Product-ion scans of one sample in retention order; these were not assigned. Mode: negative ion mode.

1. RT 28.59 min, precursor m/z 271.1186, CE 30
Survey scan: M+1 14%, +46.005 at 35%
87.009 65
271.119 100

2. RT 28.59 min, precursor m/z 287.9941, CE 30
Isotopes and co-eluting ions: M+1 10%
59.014 100
61.020 10
203.973 13
227.974 16

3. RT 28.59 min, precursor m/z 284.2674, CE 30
59.014 13
98.108 10
223.020 8
284.268 100

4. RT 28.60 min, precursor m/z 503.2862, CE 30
59.014 100
61.918 52
81.983 53
87.009 60
111.857 46
208.839 52
334.142 60

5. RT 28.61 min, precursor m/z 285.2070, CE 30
59.014 100
87.009 76
202.988 55
222.096 52
285.209 74

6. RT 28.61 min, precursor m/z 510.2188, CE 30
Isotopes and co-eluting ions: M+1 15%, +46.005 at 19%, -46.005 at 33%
61.988 100
99.865 18
203.138 21
206.826 19
416.830 26

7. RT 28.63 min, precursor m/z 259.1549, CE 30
59.014 90
87.009 100
111.082 36
114.112 34
143.072 37
259.153 71

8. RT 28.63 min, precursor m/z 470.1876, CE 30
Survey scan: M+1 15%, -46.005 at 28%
61.988 100
171.851 28
188.817 27
217.187 25

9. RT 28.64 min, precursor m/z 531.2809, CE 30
59.014 73
61.988 100
190.773 57
236.025 60
250.293 71
258.728 59

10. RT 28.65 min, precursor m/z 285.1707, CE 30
55.056 51
59.014 100
99.045 56
209.156 45
281.026 47

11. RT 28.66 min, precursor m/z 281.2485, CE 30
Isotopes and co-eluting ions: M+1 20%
60.244 2
113.118 1
144.432 2
230.662 2
281.248 100

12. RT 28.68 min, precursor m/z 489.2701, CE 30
59.014 100
61.988 77
91.990 62
158.976 72
212.046 67

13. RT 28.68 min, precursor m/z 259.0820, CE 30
59.014 46
87.009 100
99.045 44
146.032 30
150.171 27
182.163 30
184.025 29
259.085 62

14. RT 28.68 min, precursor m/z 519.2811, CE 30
55.901 90
57.005 76
69.652 82
326.823 100
395.635 83

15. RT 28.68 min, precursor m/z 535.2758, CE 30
59.014 100
61.988 87
100.934 61
101.059 52
281.752 58

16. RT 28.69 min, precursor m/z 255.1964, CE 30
173.045 13
255.197 100

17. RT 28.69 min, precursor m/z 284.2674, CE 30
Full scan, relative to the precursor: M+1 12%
68.973 8
169.808 8
189.000 8
249.230 9
284.268 100

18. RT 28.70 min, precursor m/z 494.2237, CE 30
54.387 23
61.988 100
78.741 19
79.250 20
177.276 20
211.338 24

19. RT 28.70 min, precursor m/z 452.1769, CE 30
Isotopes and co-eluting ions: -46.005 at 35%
61.988 100
96.319 21
130.091 21
179.496 25

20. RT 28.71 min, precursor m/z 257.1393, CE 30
87.008 46
137.061 43
153.092 32
197.082 40
257.141 100

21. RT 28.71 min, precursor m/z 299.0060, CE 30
59.014 31
72.994 8
174.993 12
217.003 100
262.977 9
291.108 8

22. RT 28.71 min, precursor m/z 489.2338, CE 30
59.014 98
97.066 96
105.081 96
442.060 100

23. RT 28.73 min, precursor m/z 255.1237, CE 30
87.009 100

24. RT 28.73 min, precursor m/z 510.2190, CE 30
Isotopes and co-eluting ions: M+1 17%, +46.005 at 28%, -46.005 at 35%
61.988 100
63.276 22
140.307 24
184.431 24
205.208 22
217.242 22

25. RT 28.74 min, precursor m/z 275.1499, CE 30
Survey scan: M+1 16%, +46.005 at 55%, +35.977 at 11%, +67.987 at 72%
59.008 45
59.014 100
99.882 41
207.915 40
215.093 41
229.862 38
240.297 45
275.153 95

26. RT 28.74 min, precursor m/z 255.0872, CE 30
255.162 1
255.197 11
255.232 100
255.259 1

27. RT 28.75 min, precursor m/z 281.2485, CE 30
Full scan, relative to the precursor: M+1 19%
62.586 2
122.639 2
181.151 2
281.249 100

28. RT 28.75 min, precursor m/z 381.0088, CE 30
52.987 17
61.988 27
132.088 17
156.091 15
167.995 17
217.002 100
354.415 17

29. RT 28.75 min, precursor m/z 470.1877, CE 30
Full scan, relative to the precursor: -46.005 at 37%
61.988 100
250.620 26

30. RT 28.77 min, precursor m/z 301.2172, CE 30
59.014 100
71.098 22
87.045 25
96.249 23
246.435 21

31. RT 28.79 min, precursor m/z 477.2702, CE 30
51.071 37
59.014 100
61.988 63
113.060 39
255.890 38

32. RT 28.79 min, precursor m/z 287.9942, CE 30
59.014 100
60.984 12
172.094 11
185.965 11

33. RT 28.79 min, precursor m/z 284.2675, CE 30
51.005 8
84.864 9
186.840 10
284.268 100

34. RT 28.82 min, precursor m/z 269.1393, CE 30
230.837 82
269.140 100

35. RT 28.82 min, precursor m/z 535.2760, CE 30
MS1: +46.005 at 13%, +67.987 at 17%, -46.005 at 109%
59.014 100
101.762 85
108.487 68
136.605 64
139.505 73
143.448 68
158.977 65
294.876 82
315.455 71

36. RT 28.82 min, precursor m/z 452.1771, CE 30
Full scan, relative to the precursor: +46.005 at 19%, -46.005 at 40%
58.987 24
61.988 100
141.174 33
243.156 27
361.104 24
363.838 24

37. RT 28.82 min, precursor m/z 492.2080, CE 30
59.014 46
61.988 100
239.253 32
248.999 35
305.763 31
312.106 37

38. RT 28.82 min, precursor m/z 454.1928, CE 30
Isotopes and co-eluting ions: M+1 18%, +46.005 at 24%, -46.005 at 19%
61.988 100
68.392 26
71.131 27
76.604 27
80.374 27
391.603 27
405.359 27

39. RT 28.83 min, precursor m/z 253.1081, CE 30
209.156 100

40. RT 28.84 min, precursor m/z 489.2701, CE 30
59.014 100
68.440 54
70.431 56
87.009 68
115.119 51

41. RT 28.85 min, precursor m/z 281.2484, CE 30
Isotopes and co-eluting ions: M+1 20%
50.288 1
105.365 1
126.817 1
160.666 1
281.249 100

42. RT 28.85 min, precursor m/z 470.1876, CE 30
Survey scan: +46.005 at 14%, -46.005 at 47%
61.988 100
83.035 17
87.911 19
142.161 18
228.264 19
245.262 21
281.207 19

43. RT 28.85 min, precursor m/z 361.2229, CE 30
59.014 100
69.561 29
158.860 25
171.359 24
210.767 32

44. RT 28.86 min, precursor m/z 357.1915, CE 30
57.931 52
59.014 96
87.009 100
245.817 56
292.225 59
357.194 83

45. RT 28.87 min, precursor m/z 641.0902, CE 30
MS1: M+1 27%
97.102 53
100.934 88
158.976 100
353.141 58
374.735 62
475.955 57
543.062 67
563.733 68
568.185 59

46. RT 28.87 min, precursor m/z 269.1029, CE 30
244.179 100

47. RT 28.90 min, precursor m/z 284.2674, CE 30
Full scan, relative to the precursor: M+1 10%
91.887 8
97.015 9
121.029 14
136.083 8
284.267 100

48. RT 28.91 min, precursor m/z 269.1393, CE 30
202.860 100

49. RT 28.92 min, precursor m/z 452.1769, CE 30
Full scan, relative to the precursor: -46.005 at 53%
61.988 100
118.130 25
186.107 21
357.409 22

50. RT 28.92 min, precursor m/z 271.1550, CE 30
87.009 100
271.155 82

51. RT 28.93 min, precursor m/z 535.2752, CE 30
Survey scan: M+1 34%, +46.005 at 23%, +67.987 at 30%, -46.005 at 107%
59.014 100
84.950 58
107.057 56
125.023 65
132.944 58
166.095 60
179.216 68
188.819 56
300.681 66
482.378 60

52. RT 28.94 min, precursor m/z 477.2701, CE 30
53.962 32
59.014 100
61.988 47
79.972 35
356.772 30
442.744 37

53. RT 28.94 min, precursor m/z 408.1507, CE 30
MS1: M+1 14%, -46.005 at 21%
54.461 27
61.988 100
62.674 25
63.236 30
78.669 27

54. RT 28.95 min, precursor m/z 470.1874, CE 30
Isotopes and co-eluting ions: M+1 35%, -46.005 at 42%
61.988 100
88.918 24
200.524 24

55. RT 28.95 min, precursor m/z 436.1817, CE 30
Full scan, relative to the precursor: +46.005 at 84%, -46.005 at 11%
61.988 100
86.114 20
384.166 21
390.327 25

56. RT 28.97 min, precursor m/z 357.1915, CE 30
59.014 100
87.009 63
201.200 43
357.196 59

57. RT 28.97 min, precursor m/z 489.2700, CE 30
59.014 100
84.017 41
87.009 49
100.934 64

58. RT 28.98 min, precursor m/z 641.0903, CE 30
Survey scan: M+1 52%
100.933 100
160.610 71
253.965 79
256.543 71
562.714 78

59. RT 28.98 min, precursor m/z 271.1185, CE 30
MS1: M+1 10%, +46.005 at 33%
59.014 52
87.009 65
271.120 100

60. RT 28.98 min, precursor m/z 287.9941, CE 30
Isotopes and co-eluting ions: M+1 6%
59.014 100
188.965 10
203.974 12
269.781 10

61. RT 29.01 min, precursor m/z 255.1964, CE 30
87.009 10
255.197 100

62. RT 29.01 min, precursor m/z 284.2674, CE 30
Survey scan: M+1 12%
60.201 10
113.125 12
121.030 11
284.268 100

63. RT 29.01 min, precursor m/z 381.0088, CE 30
61.988 27
217.003 100

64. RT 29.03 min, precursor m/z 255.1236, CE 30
87.008 100

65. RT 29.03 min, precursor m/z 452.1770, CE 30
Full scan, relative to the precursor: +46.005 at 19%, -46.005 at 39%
61.988 100
67.981 20
91.415 17
129.302 20
159.740 20
175.689 18
190.446 17
202.196 21

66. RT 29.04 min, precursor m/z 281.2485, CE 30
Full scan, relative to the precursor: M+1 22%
67.009 1
167.853 2
281.249 100

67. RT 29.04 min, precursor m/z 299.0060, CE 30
59.014 29
87.009 15
110.143 10
217.003 100

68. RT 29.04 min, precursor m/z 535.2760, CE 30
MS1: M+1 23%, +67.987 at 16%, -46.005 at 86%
59.014 98
61.988 100
63.630 67
69.559 63
110.586 73
118.770 62
267.294 66
289.675 67

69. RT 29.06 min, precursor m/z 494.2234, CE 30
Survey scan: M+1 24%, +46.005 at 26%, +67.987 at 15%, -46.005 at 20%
61.988 100
110.910 14
214.153 15
220.987 15

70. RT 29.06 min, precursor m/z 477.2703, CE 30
59.014 100
61.988 60
114.143 27
336.909 34
434.219 30

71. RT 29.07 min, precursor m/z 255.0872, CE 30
181.061 100

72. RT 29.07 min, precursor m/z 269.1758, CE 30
193.135 58
269.176 100

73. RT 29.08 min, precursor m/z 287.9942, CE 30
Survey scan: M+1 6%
59.014 100
63.942 8
75.954 11
203.974 9

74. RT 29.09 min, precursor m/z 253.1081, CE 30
71.981 38
141.155 34
209.155 100
227.868 34

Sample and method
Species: Caenorhabditis elegans
Instrument: Thermo Orbitrap ID-X Tribrid
Preparation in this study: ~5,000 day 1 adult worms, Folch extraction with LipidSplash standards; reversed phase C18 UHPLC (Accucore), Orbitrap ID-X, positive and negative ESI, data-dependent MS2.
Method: negative mode lipidomics, C18
Time: day 1 adult
Genotype: wild type
Medium: NGM plates with OP50, 51 mM NaCl
Material: whole worms (day 1 adults)
Data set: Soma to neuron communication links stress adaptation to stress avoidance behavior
